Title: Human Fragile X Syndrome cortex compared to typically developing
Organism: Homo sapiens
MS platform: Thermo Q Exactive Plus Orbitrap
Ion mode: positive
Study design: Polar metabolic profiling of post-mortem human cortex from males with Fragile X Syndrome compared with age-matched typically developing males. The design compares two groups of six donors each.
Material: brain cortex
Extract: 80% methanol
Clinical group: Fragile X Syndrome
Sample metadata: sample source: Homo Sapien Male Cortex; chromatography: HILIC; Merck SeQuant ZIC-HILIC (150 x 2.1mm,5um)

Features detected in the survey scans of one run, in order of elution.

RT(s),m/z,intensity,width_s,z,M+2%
7,139.123,3.3e5,82,-,-
7,409.271,2.5e5,10,-,-
7,99.092,1.5e5,23,-,-
7,184.189,4.8e4,10,-,-
7,148.087,3.3e4,64,-,-
7,195.113,2.9e4,55,-,-
9,198.079,7.7e4,9,-,-
9,171.156,6.1e4,9,-,-
9,232.040,5.7e4,15,-,-
9,79.042,2.9e4,20,-,-
9,201.204,2.7e4,13,-,-
9,327.253,2.5e4,15,-,-
9,148.112,2.5e4,18,-,-
13,198.149,3.0e4,19,-,-
13,134.118,3.0e4,16,-,-
13,201.112,3.0e4,13,-,-
15,291.253,3.1e4,23,-,-
16,171.157,5.6e4,19,-,-
16,212.106,5.2e4,16,-,-
16,164.115,3.1e4,28,-,-
16,317.115,2.9e4,13,-,-
16,536.165,2.7e4,25,-,-
16,183.087,2.5e4,7,-,-
18,120.091,2.9e4,25,-,-
19,217.107,5.6e4,61,-,-
19,203.107,2.6e4,35,-,-
20,92.037,4.8e5,28,-,-
20,74.072,4.1e5,10,-,-
20,198.113,4.0e4,51,-,-
20,101.071,3.8e4,70,-,-
20,160.076,3.5e4,16,-,-
20,182.118,3.3e4,12,-,-
20,177.055,3.2e4,61,-,-
20,164.136,3.0e4,12,-,-
20,143.040,2.9e4,18,-,-
20,103.087,2.8e4,31,-,-
20,170.060,2.7e4,12,-,-
20,208.133,2.6e4,18,-,-
20,246.134,2.5e4,16,-,-
22,85.077,1.6e5,7,-,-
22,158.083,1.1e5,26,-,-
22,130.065,2.8e4,16,-,-
22,195.138,2.7e4,10,-,-
22,138.066,2.7e4,18,-,-
22,394.301,2.6e4,12,-,-
23,167.093,3.0e4,25,-,-
23,151.075,2.9e4,28,-,-
23,295.227,2.6e4,13,-,-
23,178.086,2.5e4,10,-,-
25,161.111,3.0e4,29,-,-
25,263.081,2.7e4,29,-,-
25,108.056,2.4e4,7,-,-
26,156.081,4.7e4,15,-,-
26,187.144,2.5e4,15,-,-
28,105.954,3.4e5,6,-,-
28,226.913,1.9e5,13,-,-
28,121.966,1.2e5,13,-,-
28,123.965,6.4e4,28,-,-
28,215.094,3.0e4,7,-,-
28,148.076,3.0e4,9,-,-
29,97.065,3.2e4,57,-,-
29,235.169,2.9e4,19,-,-
31,228.911,4.9e4,9,-,-
31,184.189,3.4e4,15,-,-
31,314.179,2.4e4,10,-,-
32,203.184,3.7e4,51,-,-
32,290.269,3.0e4,35,-,-
34,224.914,2.2e5,13,-,-
34,214.159,4.2e4,60,-,-
34,252.159,2.4e4,10,-,-
35,219.185,3.6e4,72,-,-
35,201.204,3.1e4,26,-,-
35,409.151,2.9e4,15,-,-
35,181.097,2.8e4,15,-,-
35,154.065,2.5e4,10,-,-
35,240.232,2.5e4,10,-,-
37,174.091,1.6e5,9,-,-
37,610.184,2.6e4,9,-,-
38,116.071,4.9e5,44,-,-
38,327.253,2.5e4,7,-,-
39,142.159,3.6e4,67,-,-
39,234.149,2.2e4,13,-,-
42,140.071,2.6e4,28,-,-
44,74.072,5.8e5,7,-,-
44,216.157,3.0e5,16,-,-
44,283.175,3.6e4,51,-,-
44,213.185,3.5e4,55,-,-
44,160.116,3.4e4,73,-,-
44,196.170,2.8e4,15,-,-
44,165.048,2.6e4,18,-,-
45,90.092,2.5e5,79,-,-
45,73.077,1.5e5,7,-,-
45,226.913,1.1e5,12,-,-
45,171.157,5.2e4,6,-,-
45,232.040,5.1e4,51,-,-
45,212.106,4.3e4,7,-,-
45,111.081,3.4e4,15,-,-
45,184.133,3.1e4,22,-,-
45,246.134,2.7e4,19,-,-
45,209.190,2.6e4,38,-,-
48,183.149,2.8e4,10,-,-
48,149.082,2.7e4,13,-,-
50,153.102,3.7e4,48,-,-
50,122.060,3.7e4,42,-,-
50,225.138,3.5e4,22,-,-
50,82.066,2.9e4,28,-,-
50,154.098,2.9e4,26,-,-
50,183.070,2.6e4,42,-,-
51,92.037,4.4e5,10,-,-
51,153.066,6.1e4,38,-,-
51,124.112,3.6e4,20,-,-
51,172.076,3.5e4,20,-,-
51,214.180,3.0e4,47,-,-
51,130.061,2.7e4,23,-,-
51,211.126,2.5e4,13,-,-
51,178.086,2.4e4,12,-,-
51,164.115,2.2e4,13,-,-
53,82.014,4.9e4,72,-,-
53,194.154,3.3e4,60,-,-
54,168.069,4.7e5,6,-,-
54,229.170,1.1e5,22,-,-
54,436.170,7.4e4,18,-,-
54,190.050,4.9e4,42,-,-
54,160.097,4.1e4,48,-,-
54,536.165,3.4e4,34,-,-
54,186.124,3.0e4,18,-,-
54,135.117,2.8e4,12,-,-
54,161.133,2.6e4,9,-,-
54,240.232,2.6e4,12,-,-
54,95.050,2.6e4,9,-,-
56,79.022,3.5e4,41,-,-
56,108.056,3.1e4,22,-,-
56,170.060,2.8e4,26,-,-
56,177.127,2.6e4,26,-,-
57,114.062,4.8e4,58,-,-
57,222.112,4.2e4,47,-,-
57,133.032,3.0e4,36,-,-
58,271.227,4.0e4,57,-,-
58,399.250,3.4e4,32,-,-
58,332.185,3.2e4,16,-,-
58,291.253,3.0e4,22,-,-
58,235.206,2.8e4,16,-,-
58,215.094,2.7e4,12,-,-
58,115.112,2.2e4,10,-,-
60,204.051,9.0e4,15,-,-
60,327.073,6.8e4,19,-,-
60,314.284,5.0e4,38,-,-
60,281.247,3.3e4,23,-,-
60,204.138,2.9e4,25,-,-
61,117.074,3.5e4,38,-,-
61,106.087,3.0e4,15,-,-
61,267.195,2.7e4,25,-,-
63,140.107,3.2e4,25,-,-
63,274.274,2.9e4,16,-,-
64,131.163,5.3e5,10,-,-
64,130.154,4.6e4,47,-,-
64,339.264,3.0e4,29,-,-
64,117.066,2.8e4,19,-,-
66,278.038,3.1e5,6,-,-
66,411.094,1.6e5,6,-,-
66,274.097,1.2e5,6,-,-
66,171.157,5.4e4,26,-,-
66,212.105,5.2e4,20,-,-
66,261.131,3.4e4,22,-,-
66,151.075,3.4e4,23,-,-
66,107.086,3.3e4,32,-,-
66,134.060,3.1e4,29,-,-
66,301.141,2.6e4,20,-,-
66,173.165,2.2e4,7,-,-
67,136.022,3.5e5,25,-,-
69,114.071,4.6e4,31,-,-
69,129.066,3.7e4,53,-,-
69,140.070,2.8e4,7,-,-
69,181.060,2.5e4,23,-,-
70,118.069,3.2e4,15,-,-
72,176.143,2.7e4,9,-,-
72,223.169,2.2e4,13,-,-
73,226.913,1.1e5,20,-,-
73,163.087,4.1e4,73,-,-
73,160.170,4.0e4,9,-,-
73,100.040,3.8e4,41,-,-
73,150.077,3.6e4,12,-,-
73,112.095,3.1e4,12,-,-
73,408.244,3.0e4,18,-,-
73,198.149,2.9e4,12,-,-
73,161.111,2.7e4,26,-,-
73,304.175,2.7e4,10,-,-
73,327.253,2.3e4,29,-,-
73,138.128,2.2e4,10,-,-
74,103.956,4.6e5,9,-,-
74,224.914,1.4e5,31,-,-
74,121.966,1.1e5,4,-,-
74,147.984,9.9e4,9,-,-
74,102.067,4.3e4,22,-,-
74,114.070,4.2e4,48,-,-
74,136.048,4.1e4,39,-,-
74,144.066,3.9e4,26,-,-
74,277.180,3.7e4,74,-,-
74,144.102,3.5e4,20,-,-
74,185.082,3.1e4,10,-,-
74,154.098,2.9e4,9,-,-
74,163.098,2.7e4,10,-,-
74,208.133,2.7e4,19,-,-
74,95.050,2.5e4,16,-,-
76,130.163,6.4e4,12,-,-
76,217.107,4.5e4,18,-,-
76,128.082,3.7e4,60,-,-
76,150.055,3.1e4,13,-,-
76,186.124,2.9e4,16,-,-
76,160.076,2.4e4,10,-,-
77,118.083,3.9e4,29,-,-
77,262.144,3.2e4,72,-,-
77,165.139,3.1e4,9,-,-
77,79.042,2.6e4,20,-,-
79,147.055,3.5e4,22,-,-
80,212.106,6.9e4,9,-,-
82,87.838,1.1e5,12,-,-
82,212.085,9.5e4,13,-,-
83,625.519,4.9e5,10,1,-
83,808.559,2.2e5,10,1,-
83,520.355,1.8e5,7,-,-
83,906.635,1.5e5,9,1,-
83,888.622,1.3e5,9,1,-
83,894.630,1.0e5,12,-,-
83,790.656,6.4e4,9,-,-
85,475.297,6.0e5,9,1,-
85,887.564,5.7e5,10,1,20
85,183.186,4.6e5,6,-,-
85,812.543,4.4e5,10,1,-
85,492.324,4.2e5,9,1,-
85,603.535,3.7e5,9,1,-
85,762.528,3.1e5,12,1,26
85,243.186,3.1e5,6,-,-
85,824.696,3.0e5,12,1,17
85,648.629,3.0e5,10,1,-
85,646.613,2.1e5,10,1,-
85,876.559,2.1e5,9,1,-
85,437.165,2.1e5,9,-,-
85,630.618,2.0e5,10,1,-
85,583.385,2.0e5,9,1,-
85,854.575,1.9e5,9,1,-
85,651.535,1.9e5,9,1,-
85,219.174,1.8e5,12,-,-
85,575.503,1.8e5,10,1,-
85,551.504,1.7e5,10,1,-
85,904.653,1.6e5,10,1,-
85,806.686,1.6e5,10,1,-
85,859.532,1.6e5,10,1,-
85,822.680,1.5e5,10,1,-
85,902.575,1.4e5,10,1,-
85,549.488,1.4e5,10,1,-
85,601.519,1.4e5,9,-,-
85,153.139,1.4e5,15,-,-
85,655.566,1.3e5,12,-,-
85,908.648,1.2e5,12,1,-
85,213.138,1.2e5,16,-,-
85,885.549,1.2e5,9,1,-
85,634.613,1.2e5,9,-,-
85,840.690,1.1e5,13,1,-
85,176.020,1.1e5,15,-,-
85,92.949,1.1e5,10,-,-
85,854.707,1.0e5,19,1,-
85,157.170,9.4e4,22,-,-
85,872.628,9.0e4,7,-,-
85,820.701,7.6e4,7,-,-
85,653.550,6.9e4,9,-,-
85,326.269,6.8e4,7,-,-
85,598.486,6.8e4,7,-,-
85,744.598,6.1e4,10,-,-
85,623.503,6.1e4,6,-,-
85,90.075,5.7e4,7,-,-
86,485.289,6.0e5,13,1,-
86,840.574,5.5e5,13,1,-
86,826.675,5.4e5,13,1,-
86,828.691,4.5e5,15,1,17
86,353.196,3.9e5,19,1,-
86,87.839,3.6e5,10,-,-
86,502.316,3.5e5,13,1,-
86,816.574,3.4e5,12,1,-
86,663.453,3.2e5,12,1,-
86,796.665,2.9e5,13,1,-
86,814.558,2.5e5,12,1,-
86,814.675,2.5e5,16,1,-
86,371.101,2.3e5,12,1,-
86,782.650,2.1e5,12,1,26
86,800.660,1.8e5,12,1,-
86,223.064,1.5e5,16,-,-
86,628.194,1.3e5,9,1,-
86,838.712,1.2e5,12,1,-
86,868.605,1.1e5,16,1,-
86,726.587,1.1e5,10,1,-
86,664.624,9.8e4,10,-,-
86,530.348,9.8e4,9,-,-
86,702.213,9.7e4,10,1,-
86,918.669,9.6e4,6,1,-
86,882.605,9.2e4,10,-,-
86,802.558,9.1e4,10,-,-
86,554.176,8.3e4,7,-,-
86,842.706,8.1e4,17,-,-
86,866.586,8.0e4,9,-,-
86,631.566,7.9e4,6,-,-
86,776.545,7.6e4,6,-,-
86,445.120,7.1e4,9,-,-
86,680.479,6.7e4,9,-,-
86,620.597,6.6e4,7,-,-
86,666.639,6.5e4,7,-,-
86,87.616,6.2e4,10,-,-
86,93.060,6.1e4,6,-,-
86,337.201,5.8e4,10,-,-
86,662.644,5.7e4,6,-,-
86,429.315,5.6e4,13,-,-
86,863.563,5.0e4,7,-,-
86,591.535,4.6e4,10,-,-
88,728.603,4.4e5,22,1,29
88,818.590,3.1e5,15,1,-
88,710.592,2.6e5,20,1,-
88,372.293,2.4e5,23,1,-
88,501.285,1.3e5,16,-,-
88,782.569,1.2e5,13,1,-
88,499.269,1.1e5,12,-,-
88,758.569,9.7e4,14,-,-
88,297.082,9.5e4,12,-,-
88,355.069,8.6e4,12,-,-
88,518.311,8.1e4,13,-,-
88,865.578,7.7e4,9,-,-
88,675.542,6.8e4,10,-,-
88,339.345,6.5e4,17,-,-
88,776.232,6.4e4,9,-,-
88,750.542,5.9e4,6,-,-
88,517.279,5.6e4,12,-,-
88,149.045,5.2e4,7,-,-
89,732.556,1.9e5,13,1,-
89,810.601,6.4e4,10,-,-
91,692.919,1.2e5,9,2,-
91,764.938,1.2e5,7,2,-
91,706.538,1.2e5,13,-,-
91,786.601,1.1e5,17,-,-
91,750.942,7.8e4,6,-,-
91,592.324,7.8e4,20,-,-
91,752.558,7.7e4,13,-,-
91,366.115,5.8e4,6,-,-
92,703.574,6.1e5,17,1,11
92,773.945,4.3e5,10,2,-
92,734.569,4.3e5,23,1,-
92,787.961,3.7e5,12,2,-
92,736.927,2.7e5,9,2,-
92,699.245,1.5e5,12,-,-
92,706.935,9.1e4,10,2,-
92,872.645,8.8e4,14,-,-
92,745.250,8.3e4,19,-,-
92,535.303,7.3e4,14,-,-
92,610.184,5.9e4,16,-,-
92,768.554,5.3e4,12,-,-
92,84.509,5.0e4,7,-,-
93,729.591,2.7e5,14,1,-
93,566.551,2.3e5,26,1,-
93,363.289,2.1e5,26,-,-
93,778.955,9.4e4,13,-,-
93,981.340,6.4e4,9,-,-
93,334.113,6.2e4,12,-,-
95,511.303,3.2e5,25,1,-
95,493.292,2.6e5,20,1,-
95,191.085,2.4e5,6,-,-
95,852.482,1.8e5,13,2,-
95,788.616,1.6e5,33,1,-
95,126.055,1.5e5,39,-,-
95,954.513,1.1e5,9,2,-
95,386.273,1.1e5,27,-,-
95,838.467,1.1e5,10,2,-
95,81.289,9.1e4,22,-,-
95,940.497,7.6e4,9,-,-
95,369.084,7.1e4,7,-,-
95,702.542,6.6e4,13,-,-
95,751.443,5.7e4,6,-,-
95,610.335,4.2e4,12,-,-
96,548.540,5.3e5,22,1,-
96,311.258,2.3e5,29,-,-
96,344.262,1.4e5,22,-,-
96,918.687,1.3e5,38,1,-
96,728.559,1.0e5,14,-,-
96,196.060,7.1e4,12,-,-
96,282.279,7.0e4,20,-,-
96,515.278,7.0e4,13,-,-
96,449.266,5.3e4,9,-,-
96,389.305,5.1e4,17,-,-
98,73.026,4.6e5,9,-,-
98,360.256,3.9e5,22,1,-
98,526.293,3.4e5,26,-,-
98,454.155,3.1e5,12,-,-
98,344.279,2.4e5,17,-,-
98,595.585,1.4e5,22,-,-
98,73.137,1.2e5,9,-,-
98,385.306,1.0e5,14,-,-
98,73.025,9.5e4,9,-,-
98,526.377,8.6e4,19,-,-
98,467.277,8.3e4,19,-,-
98,900.676,7.6e4,14,-,-
98,285.242,7.0e4,12,-,-
98,483.273,6.3e4,17,-,-
98,277.199,5.7e4,7,-,-
